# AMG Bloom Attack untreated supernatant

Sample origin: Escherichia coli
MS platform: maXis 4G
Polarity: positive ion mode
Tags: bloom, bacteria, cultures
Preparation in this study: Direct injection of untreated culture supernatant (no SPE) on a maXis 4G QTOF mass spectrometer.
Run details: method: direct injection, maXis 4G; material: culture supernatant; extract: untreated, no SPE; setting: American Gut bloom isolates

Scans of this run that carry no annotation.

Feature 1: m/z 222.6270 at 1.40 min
84.0430 = 999
86.0943 = 192
95.0558 = 52
102.0541 = 59
115.0886 = 210
120.0818 = 297
130.0489 = 927
131.0267 = 50
131.0499 = 71
138.1295 = 67
163.0837 = 55
166.1223 = 59
173.1285 = 511
174.1366 = 67
183.1412 = 90
184.0965 = 49
191.1079 = 94
194.1184 = 82
199.1098 = 87
201.1263 = 131
202.1104 = 65
210.0972 = 68

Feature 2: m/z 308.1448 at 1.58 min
84.0431 = 428
84.0797 = 999
85.0841 = 122
86.0970 = 123
102.0535 = 320
104.0521 = 407
129.1012 = 861
139.0882 = 158
150.0575 = 421
170.0614 = 92
181.0994 = 128
195.1128 = 238
205.0935 = 149
209.0962 = 189
211.1064 = 98
222.1224 = 94
223.1210 = 100
240.1344 = 489
241.1421 = 117
247.1111 = 107
275.1400 = 213
284.1449 = 895

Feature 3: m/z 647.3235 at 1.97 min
86.0963 = 648
102.0563 = 221
173.0927 = 192
201.0951 = 235
201.1186 = 248
215.1392 = 999
217.0809 = 513
229.1189 = 294
243.1341 = 964
244.1360 = 459
274.0951 = 167
277.0992 = 170
314.1743 = 956
315.1741 = 327
385.2435 = 205
413.2374 = 578
527.2407 = 184
542.2866 = 435
543.2878 = 159
583.2952 = 197
644.3187 = 246
647.3169 = 570

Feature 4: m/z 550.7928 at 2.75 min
120.0803 = 41
136.0758 = 244
155.0819 = 155
183.1496 = 85
213.0871 = 76
217.1341 = 126
230.1141 = 999
231.1171 = 101
235.1445 = 139
245.1292 = 70
252.1355 = 43
263.1390 = 81
337.2245 = 117
365.2183 = 165
366.2215 = 45

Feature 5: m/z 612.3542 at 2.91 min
86.0963 = 70
120.0797 = 131
146.0706 = 45
169.1330 = 53
171.1471 = 84
174.0663 = 999
175.0716 = 114
183.1115 = 44
199.1114 = 94
199.1432 = 164
217.1331 = 76
227.1074 = 78
229.1528 = 73
245.1187 = 156
259.1555 = 243
260.1584 = 46
287.1512 = 687
288.1546 = 103
298.2094 = 64
344.1832 = 200
455.2692 = 71
583.3242 = 109

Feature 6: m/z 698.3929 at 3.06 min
169.1318 = 278
183.1509 = 538
197.1307 = 286
207.1100 = 312
211.1460 = 645
227.0989 = 470
229.1551 = 435
230.1189 = 273
244.1383 = 265
245.1143 = 739
284.1249 = 278
342.1693 = 282
344.1836 = 534
474.7451 = 999
475.2386 = 389
490.2297 = 299
523.8110 = 371
524.3151 = 329
583.3232 = 295
602.3325 = 273
624.3328 = 256
679.8504 = 278

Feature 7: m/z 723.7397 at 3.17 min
120.0793 = 196
183.1117 = 269
195.1124 = 236
199.1093 = 185
217.1319 = 185
227.1033 = 601
229.1239 = 226
245.1167 = 379
308.1590 = 303
342.1848 = 191
344.1820 = 999
345.1917 = 309
368.2045 = 191
391.2350 = 207
455.2649 = 311
467.2735 = 414
467.7715 = 226
472.2936 = 255
502.8123 = 220
583.3356 = 467
584.3307 = 298
638.3542 = 258

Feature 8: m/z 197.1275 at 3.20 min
85.0302 = 60
98.0597 = 200
124.0732 = 68
125.0693 = 60
136.1013 = 91
152.0782 = 74
154.0764 = 49
169.1315 = 183
190.9629 = 68
192.0494 = 68
197.1299 = 999

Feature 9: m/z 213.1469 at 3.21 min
86.0950 = 30
102.9502 = 32
102.9719 = 33
113.0260 = 41
125.9875 = 74
131.0194 = 28
133.0334 = 35
140.1449 = 35
149.9405 = 33
165.9487 = 46
168.1394 = 35
169.0313 = 54
170.9920 = 32
171.1131 = 29
182.9656 = 17
184.1409 = 32
186.1662 = 33
207.0500 = 29
213.1472 = 999

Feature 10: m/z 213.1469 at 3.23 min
84.9606 = 70
85.1026 = 39
86.0970 = 79
98.0608 = 46
116.0555 = 41
122.0296 = 39
140.0491 = 38
144.0735 = 41
155.0627 = 34
168.1384 = 36
171.0743 = 44
173.0649 = 31
177.1076 = 44
185.1116 = 60
185.1613 = 43
210.1262 = 34
211.1497 = 36
213.1477 = 999

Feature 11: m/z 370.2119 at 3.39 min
86.0985 = 60
142.9442 = 64
175.1112 = 60
178.0615 = 627
183.0702 = 58
183.1497 = 88
188.0495 = 218
190.1042 = 55
205.0551 = 66
206.0551 = 672
207.9795 = 62
211.1384 = 132
218.0405 = 72
229.1174 = 58
229.1545 = 851
242.1424 = 66
247.9320 = 68
255.9651 = 66
273.0914 = 55
273.1362 = 999
274.1362 = 189
301.1305 = 808

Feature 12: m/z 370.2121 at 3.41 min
86.0956 = 73
110.0381 = 80
120.9962 = 82
132.1101 = 58
141.0683 = 60
178.0617 = 527
179.0594 = 84
183.1490 = 164
206.0520 = 263
212.0157 = 69
229.1568 = 655
247.9318 = 93
254.1364 = 95
255.1055 = 69
273.1341 = 999
274.1341 = 121
301.1297 = 687
307.9056 = 67
317.9901 = 62
333.0898 = 62
352.2556 = 62
357.9843 = 86

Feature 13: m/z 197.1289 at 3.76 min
123.1137 = 58
124.1137 = 142
126.0416 = 96
135.0920 = 52
136.9308 = 75
169.1264 = 87
180.1033 = 107
184.0988 = 70
197.1301 = 999

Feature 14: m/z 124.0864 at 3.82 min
84.0405 = 45
84.9597 = 38
93.0506 = 62
97.0780 = 50
106.0724 = 134
107.8897 = 29
108.0725 = 79
121.0333 = 81
124.0858 = 999

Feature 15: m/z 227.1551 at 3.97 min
80.0510 = 30
81.0407 = 50
84.9606 = 32
97.1027 = 45
121.0738 = 184
129.0722 = 57
141.0675 = 36
149.0111 = 36
162.0041 = 57
170.0998 = 25
171.1074 = 48
180.0233 = 46
181.1031 = 29
184.0777 = 39
189.1205 = 48
211.1270 = 71
227.1559 = 999

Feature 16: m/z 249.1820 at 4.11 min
104.0534 = 127
118.9983 = 98
124.0834 = 202
125.0904 = 89
130.8770 = 61
130.9954 = 113
133.9678 = 220
148.0890 = 66
184.9879 = 98
194.1165 = 94
207.9836 = 122
208.0917 = 80
210.8962 = 75
215.0080 = 117
215.0478 = 150
249.1808 = 999

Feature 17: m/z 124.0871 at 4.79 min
83.0633 = 26
106.0716 = 113
107.0607 = 44
112.0290 = 71
124.0850 = 999

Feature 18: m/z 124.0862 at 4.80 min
83.0592 = 33
106.0744 = 80
113.9607 = 20
124.0864 = 999

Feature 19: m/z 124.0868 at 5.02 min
84.9594 = 38
97.0774 = 72
106.0779 = 92
124.0849 = 999

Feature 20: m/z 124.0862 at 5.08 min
83.0618 = 49
84.9634 = 34
107.0596 = 26
124.0860 = 999

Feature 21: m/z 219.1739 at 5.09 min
83.0811 = 65
119.0219 = 150
119.0847 = 81
131.0507 = 61
134.9926 = 104
137.9773 = 108
145.0721 = 123
156.0963 = 46
161.1311 = 123
171.0746 = 85
175.9921 = 58
177.9760 = 81
200.1327 = 211
212.9906 = 69
219.1715 = 999

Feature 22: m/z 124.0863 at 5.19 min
84.0436 = 31
84.9559 = 28
95.0514 = 30
97.0623 = 36
104.0569 = 17
105.0386 = 19
106.0734 = 52
107.0579 = 73
107.0752 = 28
110.0406 = 36
113.9618 = 25
122.0943 = 24
124.0874 = 999

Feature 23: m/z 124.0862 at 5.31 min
83.0607 = 36
84.9563 = 22
106.0772 = 43
124.0870 = 999

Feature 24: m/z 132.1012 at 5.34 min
85.9095 = 81
86.0948 = 999
103.0533 = 60
104.9918 = 159
121.0329 = 124
132.0995 = 492

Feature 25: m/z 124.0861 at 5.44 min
84.0436 = 16
90.9466 = 15
105.0706 = 39
106.0723 = 113
124.0864 = 999

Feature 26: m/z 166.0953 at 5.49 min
79.0584 = 92
84.9590 = 256
93.0674 = 71
120.0822 = 510
124.0876 = 632
125.9848 = 135
126.0596 = 74
137.0590 = 48
138.9803 = 108
143.0358 = 58
143.9986 = 106
148.0901 = 58
149.0644 = 42
149.0806 = 53
151.0770 = 53
162.0067 = 53
166.0941 = 999

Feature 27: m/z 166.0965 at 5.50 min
82.9464 = 118
84.9578 = 143
103.0528 = 73
109.0904 = 66
120.0799 = 547
120.9515 = 92
123.0895 = 70
124.0873 = 823
125.0707 = 224
125.0906 = 95
125.9867 = 158
131.0375 = 107
139.0902 = 81
139.1205 = 55
141.9663 = 77
166.0993 = 999

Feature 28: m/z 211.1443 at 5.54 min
86.0961 = 195
97.0602 = 63
98.0468 = 40
114.0931 = 119
119.0578 = 36
127.0836 = 40
128.0227 = 65
137.0828 = 43
138.1045 = 61
140.1451 = 45
168.0738 = 76
183.1525 = 88
195.0151 = 85
195.0826 = 45
211.1459 = 999

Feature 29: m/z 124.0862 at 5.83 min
80.0446 = 12
99.9444 = 14
105.0680 = 14
106.0714 = 54
107.0759 = 17
124.0867 = 999

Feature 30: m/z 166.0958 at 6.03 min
103.0479 = 85
108.0489 = 51
117.9603 = 59
120.0820 = 484
121.0830 = 67
123.0909 = 51
124.0884 = 779
125.0883 = 118
125.9863 = 161
148.0981 = 82
149.0055 = 49
149.0778 = 118
166.0980 = 999

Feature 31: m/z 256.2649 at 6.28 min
80.9491 = 83
82.9447 = 189
83.0874 = 130
88.0764 = 83
134.9801 = 75
142.9474 = 67
159.0942 = 87
169.0768 = 94
176.0029 = 79
213.1064 = 110
231.8614 = 130
231.9841 = 47
237.1501 = 94
240.0875 = 130
256.2617 = 999

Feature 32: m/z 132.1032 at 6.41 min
86.0949 = 999
114.9632 = 82
117.0427 = 131

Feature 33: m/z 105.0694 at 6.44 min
79.0537 = 96
99.0241 = 105
105.0700 = 999

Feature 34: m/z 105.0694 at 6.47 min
79.0579 = 118
105.0696 = 999

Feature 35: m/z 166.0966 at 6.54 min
83.0567 = 70
84.0398 = 76
95.0595 = 46
102.9707 = 100
107.0582 = 49
120.0818 = 722
122.0862 = 116
124.0872 = 695
125.0874 = 158
126.0748 = 88
131.0512 = 79
135.0823 = 70
145.0132 = 128
148.0896 = 128
149.0608 = 58
149.0790 = 91
166.0950 = 999

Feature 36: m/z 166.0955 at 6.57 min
80.9466 = 34
84.0412 = 51
84.9586 = 214
107.0570 = 51
120.0794 = 426
121.0793 = 55
123.0464 = 83
124.0097 = 25
124.0860 = 327
125.0577 = 42
125.0805 = 49
136.0871 = 53
139.0855 = 49
141.1005 = 40
148.0361 = 45
148.0675 = 59
148.0869 = 83
149.0504 = 127
149.0726 = 51
166.0986 = 999

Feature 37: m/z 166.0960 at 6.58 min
80.9481 = 53
82.0167 = 87
84.0435 = 109
91.0528 = 60
97.0725 = 58
103.0629 = 39
107.0504 = 56
120.0783 = 353
124.0652 = 85
124.0868 = 641
125.0553 = 65
125.0806 = 165
139.1239 = 51
143.9878 = 48
162.0084 = 102
166.0967 = 999

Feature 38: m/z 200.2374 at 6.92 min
80.9450 = 67
82.9445 = 57
100.0718 = 90
123.1186 = 60
155.0986 = 101
159.9950 = 67
161.0083 = 70
164.8717 = 57
198.0885 = 57
200.2412 = 999

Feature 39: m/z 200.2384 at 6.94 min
80.9421 = 113
82.9422 = 56
155.0809 = 78
155.9725 = 166
164.9324 = 81
175.9600 = 39
200.2387 = 999

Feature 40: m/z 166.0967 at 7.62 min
82.0348 = 48
83.0541 = 33
84.0426 = 60
107.0569 = 21
119.9849 = 45
120.0793 = 430
121.0820 = 48
123.0746 = 39
124.0871 = 504
125.0723 = 117
126.0836 = 98
131.0490 = 39
137.1096 = 47
138.0636 = 24
148.0925 = 66
150.0542 = 32
166.0971 = 999

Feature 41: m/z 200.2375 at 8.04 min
80.9439 = 131
82.9438 = 73
140.0863 = 121
155.9578 = 90
162.9645 = 80
187.9564 = 83
200.2353 = 999

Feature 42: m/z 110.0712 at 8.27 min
93.0433 = 63
97.0059 = 140
98.8514 = 40
100.0114 = 88
110.0733 = 999

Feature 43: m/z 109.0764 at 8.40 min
97.0028 = 86
109.0752 = 999

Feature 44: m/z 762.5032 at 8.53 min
81.0701 = 30
95.0881 = 48
124.9381 = 65
167.9776 = 70
180.1867 = 30
185.9947 = 31
226.0156 = 37
301.2071 = 58
323.3211 = 31
327.2308 = 66
415.2193 = 121
437.2042 = 31
441.2399 = 135
463.2202 = 67
480.2536 = 61
506.2527 = 49
575.4955 = 37
577.5258 = 29
617.5513 = 145
618.5546 = 187
720.4263 = 36
762.5056 = 999

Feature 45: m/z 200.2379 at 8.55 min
129.9573 = 48
156.9754 = 59
187.9630 = 37
200.2402 = 999

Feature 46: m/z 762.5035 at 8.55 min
97.1032 = 37
124.9346 = 158
167.9816 = 132
176.9997 = 44
185.9906 = 54
215.1543 = 38
226.0237 = 47
285.2878 = 38
301.2103 = 76
327.1873 = 36
415.2236 = 72
438.2027 = 39
441.2326 = 158
441.2754 = 61
463.2114 = 57
464.1810 = 40
617.5601 = 104
618.5519 = 127
619.5654 = 76
719.4764 = 49
758.5274 = 40
762.5020 = 999

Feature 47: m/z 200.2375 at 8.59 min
87.9753 = 68
109.0750 = 77
140.1032 = 77
154.1053 = 103
158.0953 = 64
161.9827 = 84
175.0023 = 81
184.0991 = 52
200.2395 = 999

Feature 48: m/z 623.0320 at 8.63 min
243.9427 = 327
244.9247 = 270
245.9389 = 791
246.9208 = 458
247.9351 = 186
267.9392 = 144
269.9340 = 148
287.9437 = 139
288.9334 = 207
290.9256 = 176
311.9492 = 174
329.9567 = 190
331.9513 = 197
393.9749 = 242
413.9769 = 132
415.9649 = 256
455.9914 = 319
475.9944 = 242
477.9867 = 223
540.0023 = 585
558.0193 = 407
623.0309 = 999

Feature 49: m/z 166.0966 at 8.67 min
109.0400 = 46
120.0792 = 145
124.0872 = 952
125.0740 = 146
148.0885 = 81
166.0972 = 999

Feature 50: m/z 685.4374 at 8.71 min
80.9468 = 27
83.0860 = 33
137.1047 = 36
147.0584 = 25
159.1106 = 33
175.0365 = 31
190.9022 = 56
201.0971 = 24
216.9191 = 29
244.1641 = 31
264.8344 = 34
290.0945 = 24
331.2061 = 29
413.2956 = 25
440.2120 = 24
545.3837 = 26
549.4803 = 33
559.5099 = 27
609.1104 = 24
620.9979 = 24
664.4946 = 27
685.4368 = 999

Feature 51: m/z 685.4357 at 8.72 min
81.0320 = 14
117.0942 = 14
150.0532 = 26
174.0155 = 18
184.8887 = 21
191.9060 = 15
293.0492 = 15
342.8840 = 18
355.3693 = 18
410.7364 = 14
416.1335 = 14
440.2061 = 16
456.8253 = 16
465.3803 = 16
491.0325 = 15
496.2656 = 18
515.2308 = 33
549.4799 = 35
609.4014 = 23
664.5492 = 16
665.4605 = 15
685.4385 = 999

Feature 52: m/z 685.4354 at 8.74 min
95.0853 = 23
97.0647 = 30
137.1332 = 16
178.0629 = 18
186.1228 = 19
188.9131 = 23
196.0943 = 22
206.8851 = 18
247.9803 = 16
270.9872 = 16
302.8178 = 17
391.0793 = 21
459.3288 = 22
496.2664 = 23
549.4839 = 32
609.3958 = 19
664.4617 = 29
665.4763 = 29
666.4753 = 18
683.4554 = 30
683.6698 = 18
685.4358 = 999

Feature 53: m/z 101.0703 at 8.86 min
100.0745 = 139
100.5144 = 121
101.0459 = 58
101.0714 = 999

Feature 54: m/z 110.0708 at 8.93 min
88.0041 = 57
97.0099 = 137
97.0277 = 35
106.0131 = 46
110.0693 = 999

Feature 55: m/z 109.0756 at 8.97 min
86.9988 = 73
97.0097 = 53
99.0641 = 33
109.0776 = 999

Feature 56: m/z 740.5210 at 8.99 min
81.0692 = 42
83.0838 = 70
85.1013 = 46
95.0837 = 102
97.0999 = 55
120.9662 = 143
125.1319 = 49
146.0006 = 42
164.0069 = 255
308.2949 = 98
577.5167 = 84
599.4854 = 58
603.5361 = 999
604.5414 = 231
697.4697 = 112
738.5247 = 41
740.5245 = 533

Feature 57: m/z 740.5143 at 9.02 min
81.0676 = 59
83.0841 = 81
85.0968 = 43
95.0836 = 106
109.1044 = 72
120.9656 = 217
138.9759 = 50
149.1325 = 43
164.0081 = 258
190.8941 = 44
265.2560 = 98
308.2994 = 61
339.2921 = 65
445.6934 = 41
549.4958 = 45
577.5164 = 64
603.5320 = 999
604.5332 = 176
605.5531 = 65
697.4772 = 97
698.4907 = 55
740.5168 = 832

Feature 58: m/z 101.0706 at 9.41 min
101.0705 = 999
101.1091 = 129

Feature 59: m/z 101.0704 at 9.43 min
84.0894 = 112
101.0708 = 999

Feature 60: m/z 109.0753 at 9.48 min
83.0582 = 66
88.0023 = 70
92.0511 = 77
109.0767 = 999

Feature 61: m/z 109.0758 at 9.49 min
108.0764 = 74
109.0761 = 999

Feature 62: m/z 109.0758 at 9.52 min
97.0088 = 56
109.0767 = 999

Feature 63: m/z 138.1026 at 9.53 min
80.9482 = 377
84.0547 = 119
97.0781 = 65
121.0655 = 77
122.0887 = 100
138.1005 = 999
